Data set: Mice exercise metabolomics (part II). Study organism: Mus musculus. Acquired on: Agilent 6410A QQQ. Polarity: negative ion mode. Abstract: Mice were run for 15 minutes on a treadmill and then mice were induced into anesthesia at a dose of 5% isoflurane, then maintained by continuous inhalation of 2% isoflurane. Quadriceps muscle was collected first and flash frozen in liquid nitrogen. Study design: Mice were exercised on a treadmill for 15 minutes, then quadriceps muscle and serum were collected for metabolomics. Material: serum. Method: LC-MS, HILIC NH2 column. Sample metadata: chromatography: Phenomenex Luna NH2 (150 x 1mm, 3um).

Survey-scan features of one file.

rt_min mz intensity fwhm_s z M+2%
0.19 326.030 6.7e2 29 - -
0.21 292.890 6.8e2 14 - -
0.23 256.240 1.2e3 9 - -
0.23 209.069 1.1e3 24 - -
0.23 280.983 1.1e3 13 - -
0.23 196.906 6.5e2 11 - -
0.29 325.020 1.4e3 31 - -
0.29 271.089 7.4e2 20 - -
0.31 314.907 1.0e3 14 - -
0.31 177.039 9.1e2 7 - -
0.31 332.914 7.6e2 11 - -
0.31 286.106 6.7e2 4 - -
0.38 271.158 9.9e2 26 - -
0.39 180.990 7.6e2 7 - -
0.43 380.974 7.7e2 28 - -
0.43 356.996 6.7e2 26 - -
0.48 256.238 1.5e3 60 - -
0.48 214.915 6.5e2 10 - -
0.49 332.917 9.0e2 11 - -
0.51 330.081 7.0e2 18 - -
0.53 211.064 7.7e2 19 - -
0.54 263.055 1.8e3 38 - -
0.54 380.978 7.5e2 87 - -
0.56 234.005 7.0e2 17 - -
0.58 225.081 7.5e2 16 - -
0.59 248.043 1.4e3 13 - -
0.59 435.083 8.1e2 48 - -
0.61 180.992 8.7e2 14 - -
0.63 233.926 1.5e3 50 - -
0.63 250.981 6.8e2 6 - -
0.63 316.062 6.8e2 13 - -
0.64 262.064 6.9e2 14 - -
0.68 136.936 7.8e2 6 - -
0.69 177.041 1.1e3 27 - -
0.69 280.984 8.8e2 21 - -
0.73 314.908 1.1e3 13 - -
0.74 214.915 8.6e2 19 - -
0.76 160.842 8.1e2 8 - -
0.76 330.972 7.9e2 21 - -
0.76 144.067 6.9e2 42 - -
0.78 263.058 1.4e3 10 - -
0.78 272.884 8.8e2 51 - -
0.79 232.999 8.1e2 8 - -
0.79 329.099 7.3e2 6 - -
0.83 230.989 1.1e3 7 - -
0.84 265.149 7.9e2 27 - -
0.84 356.995 6.6e2 6 - -
0.86 330.084 9.1e2 13 - -
0.88 190.015 7.8e2 16 - -
0.89 316.064 7.6e2 30 - -
0.91 234.003 7.1e2 8 - -
0.93 444.977 7.6e2 11 - -
0.94 325.022 1.5e3 61 - -
0.94 311.912 6.9e2 57 - -
0.94 705.997 6.6e2 9 - -
0.96 330.921 1.8e3 47 - -
0.96 287.912 1.1e3 47 - -
0.96 141.020 7.7e2 7 - -
0.99 209.067 1.0e3 9 - -
0.99 234.006 7.7e2 29 - -
0.99 331.101 7.1e2 12 - -
1.01 280.986 1.0e3 26 - -
1.03 227.203 1.3e3 56 - -
1.04 265.151 8.0e2 14 - -
1.06 174.956 7.5e2 40 - -
1.06 173.959 7.1e2 11 - -
1.11 180.992 1.0e3 72 - -
1.13 326.028 8.7e2 14 - -
1.14 209.070 9.7e2 38 - -
1.14 195.034 7.3e2 19 - -
1.14 444.976 6.5e2 36 - -
1.16 144.068 6.7e2 42 - -
1.18 274.056 1.3e3 13 - -
1.19 263.054 1.7e3 36 - -
1.19 341.036 7.5e2 24 - -
1.21 314.908 9.9e2 20 - -
1.21 233.001 7.4e2 6 - -
1.21 380.972 6.7e2 15 - -
1.21 286.108 6.6e2 15 - -
1.23 262.068 6.9e2 14 - -
1.24 250.046 8.0e2 6 - -
1.24 494.969 7.8e2 70 - -
1.26 329.094 9.1e2 34 - -
1.26 136.938 7.9e2 48 - -
1.26 326.035 6.9e2 11 - -
1.28 280.984 9.3e2 29 - -
1.28 330.972 8.3e2 9 - -
1.28 544.966 6.8e2 29 - -
1.29 265.147 7.6e2 9 - -
1.29 364.890 7.3e2 27 - -
1.31 199.169 8.8e2 7 - -
1.33 365.031 9.6e2 46 - -
1.34 280.987 8.6e2 13 - -
1.36 233.923 1.2e3 9 - -
1.38 336.899 1.3e3 20 - -
1.38 209.069 9.0e2 8 - -
1.41 313.911 7.2e2 82 - -
1.43 234.006 8.2e2 17 - -
1.43 257.923 7.4e2 18 - -
1.43 135.972 6.6e2 48 - -
1.44 241.219 1.0e3 67 - -
1.44 276.935 6.8e2 4 - -
1.44 334.150 6.7e2 31 - -
1.46 330.920 1.7e3 50 - -
1.46 332.917 9.7e2 61 - -
1.46 196.906 7.3e2 9 - -
1.49 314.908 1.1e3 27 - -
1.51 331.102 7.5e2 8 - -
1.51 198.955 6.9e2 7 - -
1.51 327.023 6.6e2 8 - -
1.54 208.071 1.7e3 11 - -
1.54 211.063 6.9e2 12 - -
1.58 325.019 1.4e3 7 - -
1.58 623.574 6.5e2 8 - -
1.59 585.346 1.2e3 10 - -
1.59 230.989 1.1e3 10 - -
1.59 271.085 7.5e2 8 - -
1.59 271.159 6.9e2 6 - -
1.61 621.320 2.1e3 8 1 42
1.61 627.560 1.6e3 8 1 -
1.63 284.269 1.4e3 10 - -
1.63 278.153 6.7e2 8 - -
1.64 366.338 1.4e3 7 - -
1.64 330.972 8.3e2 11 - -
1.64 394.974 7.9e2 19 - -
1.64 344.977 6.6e2 9 - -
1.66 365.249 9.9e2 5 - -
1.66 544.970 8.0e2 15 - -
1.66 293.179 6.7e2 15 - -
1.68 121.031 1.2e3 28 - -
1.68 265.151 9.4e2 21 - -
1.69 208.073 1.9e3 104 - -
1.69 336.905 9.0e2 9 - -
1.74 431.176 1.3e3 12 - -
1.74 502.252 1.3e3 8 - -
1.74 415.177 9.8e2 12 - -
1.74 527.281 9.0e2 12 - -
1.74 416.164 8.1e2 8 - -
1.74 484.238 7.4e2 6 - -
1.74 437.112 7.3e2 4 - -
1.74 665.345 6.7e2 8 - -
1.76 390.136 1.6e3 10 - -
1.76 689.359 9.4e2 9 - -
1.76 262.063 9.3e2 32 - -
1.76 693.349 7.4e2 8 - -
1.76 192.072 7.4e2 11 - -
1.76 607.385 6.7e2 6 - -
1.78 389.125 1.6e3 10 - -
1.78 333.107 1.3e3 10 - -
1.78 663.355 1.1e3 12 - -
1.78 372.138 1.0e3 7 - -
1.78 332.107 9.1e2 7 - -
1.78 230.988 8.9e2 17 - -
1.78 209.068 8.5e2 30 - -
1.78 545.288 8.2e2 11 - -
1.78 500.252 8.1e2 9 - -
1.78 420.150 7.9e2 13 - -
1.78 499.269 7.1e2 7 - -
1.78 433.177 6.9e2 7 - -
1.78 318.074 6.8e2 8 - -
1.79 330.082 2.1e3 7 - -
1.79 423.097 2.0e3 11 1 54
1.79 316.066 2.0e3 10 - -
1.79 329.096 1.6e3 10 - -
1.79 263.058 1.6e3 6 - -
1.79 334.144 1.1e3 15 - -
1.79 374.147 9.8e2 11 - -
1.79 132.871 9.6e2 9 - -
1.79 290.071 9.1e2 9 - -
1.79 424.106 8.9e2 10 - -
1.79 289.092 8.8e2 12 - -
1.79 473.243 7.7e2 7 - -
1.79 416.154 7.4e2 8 - -
1.79 340.040 6.9e2 7 - -
1.81 288.070 2.1e3 11 - -
1.81 487.284 2.1e3 21 - -
1.81 470.257 1.9e3 17 - -
1.81 209.936 1.6e3 13 - -
1.81 486.252 1.4e3 11 - -
1.81 472.250 1.2e3 18 - -
1.81 277.053 1.2e3 10 - -
1.81 170.835 1.1e3 11 - -
1.81 304.063 1.1e3 8 - -
1.81 334.150 1.0e3 16 - -
1.81 402.999 9.5e2 8 - -
1.81 689.352 9.2e2 10 - -
1.81 348.101 7.9e2 8 - -
1.81 505.275 7.6e2 11 - -
1.81 234.007 7.5e2 12 - -
1.81 432.174 7.4e2 8 - -
1.81 432.265 7.3e2 8 - -
1.81 598.159 6.9e2 12 - -
1.83 422.112 1.6e3 5 - -
1.83 503.275 1.5e3 14 - -
1.83 517.275 1.4e3 10 - -
1.83 515.285 1.3e3 19 - -
1.83 529.290 1.2e3 14 - -
1.83 304.069 1.0e3 12 - -
1.83 116.967 6.8e2 16 - -
1.83 458.223 6.8e2 14 - -
1.83 377.089 6.7e2 12 - -
1.83 364.893 6.7e2 10 - -
1.84 234.924 1.8e3 13 - -
1.84 317.097 1.6e3 11 - -
1.84 341.033 1.4e3 12 - -
1.84 287.915 1.1e3 17 - -
1.84 172.834 9.7e2 12 - -
1.84 519.276 9.5e2 7 - -
1.84 531.289 8.6e2 13 - -
1.84 161.844 7.6e2 12 - -
1.84 212.931 7.0e2 8 - -
1.84 364.888 6.9e2 17 - -
1.86 160.844 2.2e3 15 - -
1.86 136.893 2.0e3 14 - -
1.86 233.927 1.4e3 12 - -
1.86 174.958 1.3e3 13 - -
1.86 501.261 1.3e3 11 - -
1.86 289.098 9.7e2 10 - -
1.86 292.895 8.6e2 15 - -
1.86 268.904 8.2e2 18 - -
1.86 135.896 8.0e2 11 - -
1.86 637.350 7.7e2 15 - -
1.86 173.959 7.5e2 19 - -
1.86 416.274 7.4e2 11 - -
1.86 255.825 7.3e2 10 - -
1.86 358.153 7.2e2 20 - -
1.86 446.235 6.7e2 9 - -
1.86 257.822 6.6e2 13 - -
1.88 162.841 2.0e3 16 - -
1.88 744.949 1.6e3 4 - -
1.88 794.949 1.3e3 8 - -
1.88 694.959 1.0e3 5 - -
1.88 250.982 1.0e3 11 - -
1.88 844.947 9.3e2 6 - -
1.88 644.959 8.2e2 52 - -
1.89 595.542 1.7e3 4 - -
1.89 635.356 1.1e3 19 - -
1.89 164.838 7.5e2 14 - -
1.89 176.984 6.6e2 16 - -
1.89 330.981 6.5e2 16 - -
1.91 449.288 7.6e2 13 - -
1.91 130.997 6.6e2 8 - -
1.93 136.934 9.6e2 19 - -
1.94 513.296 1.2e3 15 - -
1.94 246.939 1.0e3 17 - -
1.94 444.238 8.8e2 10 - -
1.94 365.240 8.3e2 9 - -
1.96 433.297 1.1e3 17 - -
1.96 951.572 9.6e2 13 1 -
1.96 663.342 9.5e2 11 - -
1.96 447.270 7.7e2 11 - -
1.96 529.295 6.8e2 12 - -
1.96 489.136 6.7e2 14 - -
1.98 501.265 1.2e3 10 - -
1.98 253.092 1.0e3 10 - -
1.98 437.300 1.0e3 37 - -
1.98 233.923 9.1e2 15 - -
1.99 585.343 1.7e3 18 1 -
1.99 394.282 1.4e3 23 - -
1.99 651.604 1.0e3 20 1 -
1.99 186.973 8.3e2 14 - -
1.99 880.022 7.9e2 37 - -
1.99 705.996 6.8e2 47 - -
1.99 284.957 6.7e2 14 - -
2.01 623.573 2.0e3 21 1 -
2.01 274.050 8.6e2 8 - -
2.01 703.570 8.1e2 16 - -
2.03 223.027 1.1e3 11 - -
2.03 630.560 1.0e3 15 - -
2.03 364.355 7.0e2 16 - -
2.04 395.276 1.9e3 16 - -
2.04 535.522 1.7e3 12 1 -
2.04 123.012 1.5e3 15 - -
2.04 591.583 1.2e3 14 1 -
2.04 253.095 1.2e3 23 - -
2.04 374.298 1.1e3 18 - -
2.04 364.360 7.1e2 9 - -
2.04 357.116 6.9e2 9 - -
2.04 373.305 6.6e2 9 - -
2.06 223.135 2.1e3 14 - -
2.08 338.334 1.4e3 10 - -
2.08 365.245 1.1e3 28 - -
2.09 210.932 2.0e3 19 - -
2.09 171.137 1.4e3 19 - -
2.09 223.029 1.2e3 10 - -
2.11 165.041 1.6e3 30 - -
2.11 287.054 1.1e3 18 - -
2.11 300.926 7.8e2 12 - -
2.11 435.170 6.9e2 25 - -
2.11 255.090 6.9e2 21 - -
2.14 313.081 1.0e3 11 - -
2.14 241.220 7.9e2 10 - -
2.14 201.801 7.8e2 11 - -
2.16 239.061 1.6e3 32 - -
2.16 241.217 7.3e2 25 - -
2.18 176.045 1.2e3 17 - -
2.19 190.015 7.4e2 8 - -
2.21 223.027 1.3e3 14 - -
2.23 208.071 9.4e2 17 - -
2.23 146.023 7.2e2 15 - -
2.24 285.102 1.1e3 14 - -
2.24 234.004 8.2e2 15 - -
2.26 243.178 9.1e2 13 - -
2.26 313.080 8.7e2 10 1 -
2.28 138.020 6.8e2 15 - -
2.29 386.820 7.2e2 20 - -
2.31 312.908 1.8e3 23 - -
2.31 94.926 1.6e3 21 - -
2.33 427.359 8.4e2 5 - -
2.33 374.300 7.9e2 18 - -
2.34 185.155 8.5e2 22 - -
2.36 268.800 1.4e3 16 - -
2.36 332.916 1.1e3 16 - -
2.36 403.313 9.8e2 17 - -
2.36 276.935 7.4e2 13 - -
2.38 266.802 7.5e2 16 - -
2.39 92.928 2.0e3 23 - -
2.39 144.066 1.2e3 16 - -
2.39 152.883 1.2e3 18 - -
2.39 248.043 1.2e3 13 - -
2.39 211.134 9.4e2 10 - -
2.41 270.797 9.5e2 17 - -
2.43 388.827 1.3e3 13 - -
2.43 314.903 8.1e2 17 - -
2.43 135.894 6.9e2 20 - -
2.43 365.249 6.6e2 8 - -
2.43 232.926 6.6e2 9 - -
2.44 150.887 1.1e3 18 - -
2.44 198.954 9.8e2 17 - -
2.44 959.968 8.5e2 9 - -
2.44 422.792 7.9e2 9 - -
2.46 424.789 9.7e2 13 - -
2.46 352.857 9.3e2 34 - -
2.48 855.979 2.1e3 15 1 31
2.48 390.826 1.5e3 13 - -
2.48 257.925 1.3e3 18 - -
2.48 194.905 1.0e3 22 - -
2.48 259.920 8.8e2 15 - -
2.48 329.923 7.5e2 9 - -
2.49 121.032 1.9e3 18 - -
2.49 116.929 1.8e3 12 - -
2.49 129.092 1.7e3 29 - -
2.49 199.170 1.2e3 36 - -
2.49 354.854 1.0e3 22 - -
2.49 291.182 8.8e2 13 - -
2.49 392.824 8.1e2 17 - -
2.49 727.996 7.9e2 21 - -
2.53 256.236 1.6e3 45 - -
2.53 225.010 9.5e2 4 - -
2.54 171.137 1.6e3 19 - -
2.54 694.957 1.4e3 6 - -
2.54 190.015 7.5e2 6 - -
2.54 958.240 7.1e2 11 - -
2.56 208.070 1.1e3 6 - -
2.58 644.958 1.9e3 6 - -
2.58 285.100 1.8e3 8 - -
2.58 790.538 1.7e3 6 1 -
2.58 1033.988 1.4e3 20 - -
2.58 130.992 1.0e3 14 - -
2.59 580.962 6.7e2 5 - -
2.61 530.967 7.1e2 9 - -
2.63 594.964 1.8e3 8 - -
2.63 197.813 1.5e3 4 - -
2.63 256.239 1.5e3 13 - -
2.63 136.897 1.4e3 4 - -
2.63 286.917 7.5e2 5 - -
2.63 373.122 7.3e2 6 - -
2.64 141.022 1.5e3 4 - -
2.64 121.036 1.3e3 4 - -
2.64 336.332 1.0e3 5 - -
2.64 248.048 9.0e2 5 - -
2.66 209.074 1.0e3 7 - -
2.66 92.934 7.8e2 4 - -
2.66 599.530 6.6e2 7 - -
2.68 312.913 1.5e3 5 - -
2.68 544.968 1.4e3 12 - -
2.68 289.059 1.1e3 6 - -
2.68 274.057 6.8e2 7 - -
2.69 180.993 1.0e3 10 - -
2.71 844.949 1.0e3 6 - -
2.71 259.922 8.1e2 29 - -
2.73 235.181 1.5e3 10 - -
2.74 126.032 1.5e3 11 - -
2.74 794.951 1.5e3 12 - -
2.76 444.978 1.0e3 23 - -
2.76 158.127 7.2e2 14 - -
2.76 311.913 6.6e2 48 - -
2.78 744.952 1.2e3 10 - -
2.78 241.217 1.1e3 28 - -
2.78 194.039 6.5e2 7 - -
2.79 1040.043 1.0e3 9 - -
2.79 262.063 6.5e2 10 - -
2.81 694.957 1.5e3 21 - -
2.81 316.064 8.2e2 29 - -
2.83 288.063 7.5e2 11 - -
2.83 773.568 7.2e2 9 - -
2.84 644.960 1.7e3 17 - -
2.84 968.000 7.2e2 18 - -
2.86 260.920 7.9e2 10 - -
2.86 288.907 7.8e2 9 - -
